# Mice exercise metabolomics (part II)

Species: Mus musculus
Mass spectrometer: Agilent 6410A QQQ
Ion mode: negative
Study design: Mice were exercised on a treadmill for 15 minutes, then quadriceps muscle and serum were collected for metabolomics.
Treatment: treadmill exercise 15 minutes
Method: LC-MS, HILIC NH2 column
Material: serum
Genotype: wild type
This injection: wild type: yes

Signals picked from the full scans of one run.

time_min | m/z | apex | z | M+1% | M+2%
1.75 | 558.333 | 2.8e3 | - | - | -
1.75 | 626.348 | 2.6e3 | 1 | 34 | -
1.75 | 582.371 | 2.4e3 | - | - | -
1.75 | 628.332 | 2.4e3 | 1 | 38 | 30
1.75 | 584.357 | 1.8e3 | - | - | -
1.75 | 578.329 | 1.5e3 | - | - | -
1.75 | 480.312 | 1.5e3 | - | - | -
1.75 | 409.239 | 1.2e3 | - | - | -
1.75 | 528.290 | 8.7e2 | - | - | -
1.77 | 846.584 | 1.8e3 | 1 | 63 | -
1.77 | 580.343 | 1.4e3 | - | - | -
1.77 | 331.110 | 1.2e3 | - | - | -
1.77 | 747.498 | 9.9e2 | - | - | -
1.77 | 486.256 | 8.7e2 | - | - | -
1.77 | 607.372 | 8.3e2 | - | - | -
1.78 | 208.075 | 2.0e3 | - | - | -
1.78 | 345.093 | 1.5e3 | - | - | -
1.78 | 503.273 | 1.1e3 | - | - | -
1.78 | 581.358 | 9.6e2 | - | - | -
1.78 | 501.266 | 9.1e2 | - | - | -
1.78 | 776.539 | 9.1e2 | - | - | -
1.78 | 560.327 | 9.1e2 | - | - | -
1.78 | 637.358 | 8.7e2 | - | - | -
1.80 | 487.286 | 2.0e3 | - | - | -
1.80 | 515.283 | 8.6e2 | - | - | -
1.82 | 197.810 | 2.2e3 | - | - | -
1.82 | 503.280 | 1.4e3 | - | - | -
1.82 | 489.278 | 9.3e2 | - | - | -
1.82 | 876.537 | 8.3e2 | - | - | -
1.83 | 134.896 | 2.5e3 | - | - | -
1.83 | 195.812 | 2.1e3 | - | - | -
1.83 | 274.054 | 1.5e3 | - | - | -
1.83 | 199.805 | 1.1e3 | - | - | -
1.83 | 230.988 | 8.7e2 | - | - | -
1.83 | 874.518 | 8.6e2 | - | - | -
1.83 | 325.020 | 8.4e2 | - | - | -
1.85 | 141.019 | 3.5e3 | - | - | -
1.85 | 433.293 | 1.8e3 | - | - | -
1.85 | 480.307 | 1.6e3 | - | - | -
1.85 | 529.285 | 1.1e3 | - | - | -
1.85 | 470.258 | 9.2e2 | - | - | -
1.85 | 177.039 | 8.2e2 | - | - | -
1.87 | 621.324 | 1.4e3 | 1 | 52 | -
1.87 | 404.299 | 1.3e3 | - | - | -
1.87 | 449.289 | 1.2e3 | - | - | -
1.87 | 386.287 | 1.1e3 | - | - | -
1.87 | 447.272 | 9.2e2 | - | - | -
1.87 | 635.355 | 9.1e2 | - | - | -
1.88 | 350.307 | 4.0e3 | - | - | -
1.88 | 746.506 | 3.7e3 | - | - | -
1.88 | 410.328 | 3.1e3 | - | - | -
1.88 | 428.348 | 2.2e3 | - | - | -
1.88 | 803.567 | 1.9e3 | - | - | -
1.88 | 748.520 | 1.9e3 | - | - | -
1.88 | 772.528 | 1.8e3 | - | - | -
1.88 | 388.294 | 1.6e3 | - | - | -
1.88 | 395.275 | 1.6e3 | - | - | -
1.88 | 786.518 | 1.4e3 | - | - | -
1.88 | 751.490 | 1.3e3 | - | - | -
1.88 | 365.248 | 1.3e3 | - | - | -
1.88 | 829.566 | 1.2e3 | - | - | -
1.88 | 723.346 | 1.0e3 | - | - | -
1.88 | 902.519 | 1.0e3 | - | - | -
1.88 | 794.956 | 8.5e2 | - | - | -
1.90 | 327.231 | 1.9e3 | - | - | -
1.90 | 737.533 | 1.1e3 | - | - | -
1.90 | 886.566 | 9.6e2 | - | - | -
1.90 | 782.554 | 9.5e2 | - | - | -
1.90 | 738.521 | 8.9e2 | - | - | -
1.90 | 739.533 | 8.4e2 | - | - | -
1.93 | 771.532 | 1.8e3 | - | - | -
1.93 | 243.179 | 1.4e3 | - | - | -
1.93 | 375.292 | 1.0e3 | - | - | -
1.93 | 880.023 | 9.1e2 | - | - | -
1.93 | 720.475 | 8.2e2 | - | - | -
1.95 | 572.482 | 3.7e3 | - | - | -
1.95 | 599.502 | 3.6e3 | - | - | -
1.95 | 393.277 | 3.5e3 | - | - | -
1.95 | 390.294 | 2.4e3 | - | - | -
1.95 | 824.565 | 2.3e3 | - | - | -
1.95 | 855.583 | 1.8e3 | - | - | -
1.95 | 740.508 | 1.7e3 | 1 | 48 | -
1.95 | 774.540 | 1.7e3 | - | - | -
1.95 | 773.538 | 1.5e3 | - | - | -
1.95 | 825.583 | 1.5e3 | - | - | -
1.95 | 721.489 | 1.3e3 | - | - | -
1.95 | 722.493 | 1.1e3 | - | - | -
1.95 | 615.524 | 8.9e2 | - | - | -
1.95 | 914.575 | 8.9e2 | 1 | 93 | 79
1.95 | 618.522 | 8.7e2 | - | - | -
1.97 | 435.287 | 3.8e3 | 1 | 33 | 57
1.97 | 802.561 | 3.5e3 | - | - | -
1.97 | 629.501 | 3.4e3 | - | - | -
1.97 | 778.559 | 3.3e3 | 1 | 60 | 84
1.97 | 652.532 | 3.0e3 | - | - | -
1.97 | 876.580 | 2.7e3 | 1 | 53 | -
1.97 | 828.566 | 2.5e3 | - | - | -
1.97 | 776.562 | 2.4e3 | - | - | -
1.97 | 830.588 | 2.1e3 | 1 | 71 | -
1.97 | 744.555 | 2.1e3 | - | - | -
